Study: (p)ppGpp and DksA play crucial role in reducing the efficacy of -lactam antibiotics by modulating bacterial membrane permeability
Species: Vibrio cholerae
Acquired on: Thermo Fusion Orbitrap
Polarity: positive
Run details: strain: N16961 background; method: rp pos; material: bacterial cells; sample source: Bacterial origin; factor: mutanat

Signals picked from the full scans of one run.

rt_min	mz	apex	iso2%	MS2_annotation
9.44	773.494	1.2e7	11
9.44	768.538	4.9e6	11
9.44	290.269	1.0e6	-	C16H36NO3+
9.44	421.317	7.0e5	-
9.44	449.349	5.3e5	-
9.44	395.233	4.9e5	-
9.44	476.184	4.8e5	-
9.44	444.234	3.0e5	-
9.44	414.215	2.0e5	-
9.44	455.302	1.6e5	-
9.44	796.570	1.2e5	-
9.44	456.200	1.0e5	-
9.44	230.248	1.0e5	-
9.44	762.497	7.1e4	-
9.44	465.307	5.9e4	-
9.47	537.328	3.9e5	-
9.47	509.333	8.3e4	-
9.47	463.328	7.8e4	-
9.50	376.351	1.8e5	-
9.50	219.159	1.3e5	-	C11H23O4+
9.50	398.341	1.0e5	-
9.53	241.141	3.8e5	-	C11H22NaO4+
9.53	311.185	2.3e5	-	C17H27O5+
9.53	277.180	1.8e5	-	C17H25O3+
9.53	251.128	1.7e5	-	C14H19O4+
9.53	273.109	1.6e5	-
9.53	415.317	3.6e4	-
9.56	288.290	2.1e5	-
9.56	425.157	5.3e4	-
9.59	304.300	2.5e7	2	C21H38N [M]+
9.59	432.202	3.4e5	-
9.59	583.255	3.1e5	-
9.59	410.221	2.8e5	-
9.59	427.247	1.9e5	-
9.59	449.149	1.7e5	-
9.59	295.190	1.4e5	-
9.59	451.164	9.7e4	-
9.59	434.200	9.7e4	-
9.59	371.316	5.0e4	-
9.59	473.146	4.0e4	-
9.61	267.157	5.0e4	-
9.61	244.263	4.4e4	-
9.61	170.096	4.2e4	-
9.61	249.146	4.0e4	-
9.61	201.125	3.7e4	-
9.61	407.302	3.6e4	-
9.64	287.141	3.4e4	-
9.67	432.238	1.9e6	-
9.67	437.194	1.8e6	-
9.67	415.212	1.1e6	-
9.67	249.185	2.3e5	-	C16H25O2+
9.67	149.096	9.8e4	-
9.67	203.141	3.7e4	-
9.70	213.110	1.1e5	-
9.70	195.102	1.1e5	-
9.70	181.159	7.6e4	-
9.73	239.198	5.0e5	-
9.73	239.162	2.7e5	-
9.73	273.110	5.4e4	-
9.73	136.073	5.4e4	-
9.76	387.193	3.9e5	-
9.76	369.311	3.8e5	-	C21H41N2O3+
9.76	272.258	3.0e5	-
9.76	409.175	2.4e5	-
9.76	293.175	1.5e5	-	C17H25O4+
9.76	315.157	1.4e5	-
9.76	318.316	6.2e4	-
9.79	256.300	1.3e5	-
9.79	228.196	1.0e5	-	C13H26NO2+
9.79	760.486	8.7e4	-
9.79	251.126	7.1e4	-
9.79	286.274	5.6e4	-
9.79	242.248	5.4e4	-
9.82	414.236	6.4e5	-
9.82	392.254	6.3e5	-	C21H34N3O4+
9.82	409.281	2.4e5	-	C21H37N4O4+
9.82	179.143	1.2e5	-	C12H19O+
9.82	101.003	7.3e4	-
9.85	343.296	1.2e6	-	Lauramidopropyl betaine, C19H38N2O3 [M+H]+
9.85	341.061	4.7e4	-
9.85	319.079	4.6e4	-
9.88	243.136	7.2e4	-
9.88	221.154	5.4e4	-	C12H22NaO2+
9.91	332.331	1.4e7	3	C23H42N [M]+
9.91	199.169	5.4e5	-	C12H23O2+
9.91	221.151	4.7e5	-	C12H22NaO2+
9.91	181.159	1.7e5	-
9.91	261.146	1.2e5	-
9.91	255.157	8.7e4	-
9.91	316.321	7.7e4	-
9.91	569.570	4.0e4	-
9.94	203.143	2.6e5	-	C14H19O+
9.94	225.125	1.0e5	-	C14H18NaO+
9.94	372.275	3.7e4	-
9.97	301.177	1.1e5	-
9.97	296.222	1.0e5	-
9.97	251.164	1.0e5	-	C15H23O3+
9.97	287.201	4.2e4	-
10.00	738.504	9.0e5	9	C39H74NO8P [M+Na]+
10.00	715.452	4.8e4	-
10.00	299.162	4.0e4	-
10.00	308.295	4.0e4	-
10.03	235.169	4.5e5	-	C15H23O2+
10.03	277.180	2.1e5	-	C17H25O3+
10.03	326.378	1.2e5	-
10.03	568.566	9.8e4	-	C36H74NO3+
10.03	385.725	9.6e4	-
10.03	744.487	5.4e4	-
10.03	150.113	3.7e4	-
10.03	381.261	3.5e4	-
10.06	193.159	3.1e5	-	C13H21O+
10.06	215.141	1.1e5	-
10.06	413.324	3.6e4	-
10.09	716.523	8.5e6	9	PE 34:2, C39H74NO8P [M+H]+
10.09	377.738	2.5e5	-
10.09	717.469	1.4e5	-
10.09	249.185	1.0e5	-
10.09	735.496	5.5e4	-
10.09	219.174	4.0e4	-
10.09	424.246	3.6e4	-
10.09	267.157	3.4e4	-
10.12	284.331	2.1e5	-	C19H42N+
10.12	337.235	1.5e5	-
10.12	369.750	1.2e5	-
10.12	332.280	7.7e4	-
10.12	695.486	7.5e4	-
10.12	288.253	7.3e4	-
10.12	163.112	3.8e4	-
10.15	200.201	3.4e5	-
10.15	298.274	1.6e5	-	C18H36NO2+
10.15	743.484	1.2e5	-	C38H73O10P [M+Na]+
10.15	340.357	5.1e4	-
10.15	281.172	5.1e4	-
10.18	304.300	3.7e5	-
10.18	242.284	2.7e5	-	C16H36N+
10.18	289.154	7.9e4	-
10.18	242.248	6.3e4	-
10.18	299.306	6.2e4	-
10.21	267.172	1.2e5	-
10.21	300.290	8.8e4	-	C18H38NO2+
10.21	678.507	5.8e4	-
10.21	402.358	5.7e4	-
10.21	265.177	4.5e4	-
10.21	388.342	4.0e4	-
10.24	301.141	1.8e6	-
10.24	279.159	1.5e6	-
10.24	162.076	3.3e5	-	C6H12NO4+
10.24	149.023	2.3e5	-
10.24	523.472	2.1e5	-	C33H64O5 [M+H-H2O]+
10.24	360.363	1.9e5	-	C25H46N [M]+
10.24	205.086	1.6e5	-	C12H13O3+
10.24	324.217	5.7e4	-
10.24	134.081	4.7e4	-
10.24	163.039	4.2e4	-
10.24	372.275	4.1e4	-
10.27	311.126	2.3e5	-
10.27	712.513	7.0e4	-
10.27	721.502	6.0e4	-
10.27	337.136	5.4e4	-
10.27	412.379	4.3e4	-
10.27	766.559	3.7e4	-
10.30	371.327	8.7e5	-	Myristamidopropyl betaine, C21H43N2O3 [M]+
10.30	272.222	2.8e5	-
10.30	719.542	1.7e5	5
10.30	293.209	6.3e4	-
10.30	271.227	5.1e4	-
10.30	738.527	4.7e4	-
10.30	285.242	3.9e4	-
10.33	256.300	4.3e4	-
10.36	706.502	3.3e5	10	C37H73NO9P+
10.36	270.279	3.2e5	-	C17H36NO+
10.36	321.150	1.9e5	-
10.36	343.131	1.3e5	-
10.36	271.169	1.2e5	-	C18H23O2+
10.36	521.456	8.9e4	-
10.36	228.196	4.8e4	-
10.36	417.139	3.6e4	-
10.38	426.261	5.8e5	-
10.38	771.515	6.2e4	-
10.38	448.244	4.6e4	-
10.38	465.389	3.4e4	-
10.44	718.537	2.8e5	-	PE 34:1, C39H76NO8P [M+H]+
10.44	472.363	1.7e5	-
10.44	221.190	5.3e4	-
10.47	316.309	2.7e5	-
10.47	162.076	2.5e5	-	C6H12NO4+
10.47	315.157	1.7e5	-
10.47	293.175	1.3e5	-
10.47	680.486	1.0e5	9
10.47	577.520	8.0e4	11
10.47	749.534	4.5e4	-
10.47	427.378	4.3e4	-
10.50	270.316	5.2e5	-	C18H40N+
10.50	205.159	3.3e5	-	C14H21O+
10.50	79.021	1.4e5	-
10.50	123.080	7.5e4	-
10.50	312.362	4.8e4	-
10.50	284.331	3.8e4	-
10.53	452.277	3.1e6	3	LPE 16:1, C21H42NO7P [M+H]+
10.53	474.259	2.7e5	-	C21H42NO7P [M+Na]+
